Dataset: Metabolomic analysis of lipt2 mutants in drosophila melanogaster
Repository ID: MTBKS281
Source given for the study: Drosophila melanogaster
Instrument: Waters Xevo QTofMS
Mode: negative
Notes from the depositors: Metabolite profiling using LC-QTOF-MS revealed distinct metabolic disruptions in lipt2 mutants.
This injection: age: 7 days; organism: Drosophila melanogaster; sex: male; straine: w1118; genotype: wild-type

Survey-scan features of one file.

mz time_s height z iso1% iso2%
218.925 5 5.1e0 - - -
202.984 7 2.0e1 - - -
89.025 7 7.1e0 - - -
338.927 7 2.0e0 - - -
112.988 9 1.0e1 - - -
144.973 10 1.3e1 - - -
200.097 10 7.1e0 - - -
142.022 11 8.0e0 - - -
412.972 12 3.0e0 - - -
108.900 12 1.6e1 - - -
70.948 14 2.1e1 - - -
157.992 14 1.7e1 - - -
181.070 14 1.5e1 - - -
158.938 14 1.2e1 - - -
74.937 14 4.1e0 - - -
120.926 14 1.0e1 - - -
201.022 14 4.7e0 - - -
158.992 18 3.1e1 - - -
240.967 18 1.5e1 - - -
134.898 18 7.0e0 - - -
197.806 18 4.1e0 - - -
178.948 18 4.1e0 - - -
158.989 19 3.0e1 - - -
112.897 19 3.0e0 - - -
89.024 19 6.1e0 - - -
181.069 20 1.3e1 - - -
92.926 21 8.9e0 - - -
299.002 21 4.1e0 - - -
160.936 22 1.6e1 - - -
102.959 22 6.1e0 - - -
153.867 22 2.0e0 - - -
128.960 23 2.1e1 - - -
108.904 24 1.7e1 - - -
117.929 25 5.6e0 - - -
118.931 26 1.5e1 - - -
192.961 26 8.1e0 - - -
158.993 26 2.6e1 - - -
72.944 26 1.4e1 - - -
242.968 26 7.8e0 - - -
94.931 27 5.1e0 - - -
202.986 28 2.0e1 - - -
130.967 28 2.0e0 - - -
134.894 28 8.0e0 - - -
103.038 28 2.0e0 - - -
100.934 29 8.1e0 - - -
200.093 29 7.1e0 - - -
314.976 30 8.1e0 - - -
74.941 30 4.1e0 - - -
119.036 31 1.3e1 - - -
110.899 31 1.5e1 - - -
316.908 33 4.1e0 - - -
112.985 34 1.7e1 - - -
181.071 35 2.3e1 - - -
600.923 36 1.8e1 - - -
60.017 36 9.3e0 - - -
116.973 37 3.8e1 - - -
632.893 37 3.5e1 - - -
354.945 37 2.9e1 - - -
712.916 37 2.9e1 - - -
224.980 37 2.6e1 - - -
502.944 37 2.5e1 - - -
582.979 37 1.6e1 - - -
410.900 37 1.3e1 - - -
118.971 37 1.2e1 - - -
572.908 37 5.1e0 - - -
403.002 38 3.2e1 - - -
598.951 38 3.1e1 - - -
305.018 38 2.9e1 - - -
404.963 38 2.9e1 - - -
224.975 38 2.7e1 - - -
646.889 38 2.5e1 - - -
696.930 38 2.1e1 - - -
730.885 38 1.8e1 - - -
243.075 38 1.6e1 - - -
438.916 38 1.3e1 - - -
682.915 38 1.1e1 - - -
141.233 38 1.0e1 - - -
422.926 38 1.0e1 - - -
510.864 38 8.3e0 - - -
471.953 38 6.8e0 - - -
296.945 38 5.1e0 - - -
500.980 38 3.3e1 - - -
534.912 38 2.9e1 - - -
452.921 38 2.7e1 - - -
451.055 38 2.7e1 - - -
305.026 38 2.5e1 - - -
478.983 38 2.5e1 - - -
306.984 38 2.2e1 - - -
494.956 38 1.4e1 - - -
680.961 38 1.0e1 - - -
426.877 38 9.0e0 - - -
568.966 38 4.1e0 - - -
690.804 38 2.4e0 - - -
174.105 39 3.5e1 - - -
353.088 39 3.4e1 - - -
369.055 39 2.6e1 - - -
145.099 39 2.3e1 - - -
131.084 39 2.2e1 - - -
549.036 39 2.0e1 - - -
467.030 39 1.8e1 - - -
